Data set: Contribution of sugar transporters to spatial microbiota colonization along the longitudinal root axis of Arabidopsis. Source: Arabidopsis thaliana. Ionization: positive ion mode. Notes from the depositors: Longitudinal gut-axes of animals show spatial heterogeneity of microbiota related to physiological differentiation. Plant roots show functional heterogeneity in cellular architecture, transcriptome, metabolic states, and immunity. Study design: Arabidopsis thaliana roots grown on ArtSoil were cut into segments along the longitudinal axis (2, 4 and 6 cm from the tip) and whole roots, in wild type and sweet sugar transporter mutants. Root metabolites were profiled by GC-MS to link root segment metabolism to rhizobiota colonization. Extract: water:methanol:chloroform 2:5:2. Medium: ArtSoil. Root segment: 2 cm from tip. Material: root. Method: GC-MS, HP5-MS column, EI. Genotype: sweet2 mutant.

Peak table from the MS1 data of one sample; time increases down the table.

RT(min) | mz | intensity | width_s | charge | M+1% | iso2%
5.98 | 177.0 | 8.2e3 | 1 | 1 | 22 | 25
5.98 | 248.0 | 4.7e3 | 1 | - | - | -
5.98 | 119.0 | 4.6e3 | 2 | - | - | -
5.98 | 249.0 | 4.3e3 | 1 | - | - | -
5.98 | 203.0 | 4.0e3 | 1 | - | - | -
5.98 | 96.0 | 3.9e3 | 3 | - | - | -
5.98 | 87.0 | 3.6e3 | 3 | - | - | -
5.98 | 162.9 | 3.5e3 | 1 | 1 | 20 | -
5.98 | 175.0 | 3.1e3 | 1 | - | - | -
5.98 | 85.0 | 2.8e3 | 1 | - | - | -
5.98 | 124.0 | 2.5e3 | 1 | - | - | -
5.98 | 164.9 | 2.1e3 | 1 | - | - | -
5.98 | 145.0 | 1.8e3 | 1 | - | - | -
5.98 | 160.9 | 1.7e3 | 2 | - | - | -
5.98 | 175.9 | 1.7e3 | 2 | - | - | -
5.99 | 154.0 | 5.9e3 | 2 | - | - | -
6.00 | 97.1 | 4.1e3 | 2 | - | - | -
6.00 | 113.1 | 3.9e3 | 1 | - | - | -
6.00 | 171.1 | 4.3e3 | 1 | 1 | 17 | -
6.00 | 115.1 | 4.0e3 | 2 | - | - | -
6.00 | 71.1 | 3.0e3 | 5 | - | - | -
6.06 | 228.9 | 1.6e3 | 1 | - | - | -
6.09 | 174.0 | 6.9e3 | 1 | 1 | 18 | -
6.10 | 89.0 | 2.2e3 | 2 | - | - | -
6.10 | 228.0 | 5.2e3 | 1 | 1 | 25 | 9
6.11 | 128.1 | 5.2e3 | 1 | - | - | -
6.11 | 97.1 | 4.7e3 | 2 | - | - | -
6.11 | 95.0 | 2.1e3 | 3 | - | - | -
6.12 | 66.9 | 1.8e3 | 9 | - | - | -
6.12 | 146.0 | 2.7e3 | 4 | - | - | -
6.14 | 166.0 | 4.9e3 | 1 | 1 | 19 | 9
6.15 | 71.0 | 2.8e3 | 5 | - | - | -
6.17 | 174.1 | 8.7e3 | 1 | - | - | -
6.17 | 175.0 | 3.2e3 | 1 | - | - | -
6.17 | 85.0 | 2.3e3 | 3 | - | - | -
6.17 | 175.9 | 2.1e3 | 2 | - | - | -
6.17 | 193.0 | 1.2e4 | 1 | 1 | 23 | 10
6.17 | 189.0 | 1.2e4 | 1 | 1 | 23 | -
6.17 | 247.0 | 1.1e4 | 1 | 1 | 27 | 26
6.17 | 133.0 | 1.1e4 | 2 | - | - | -
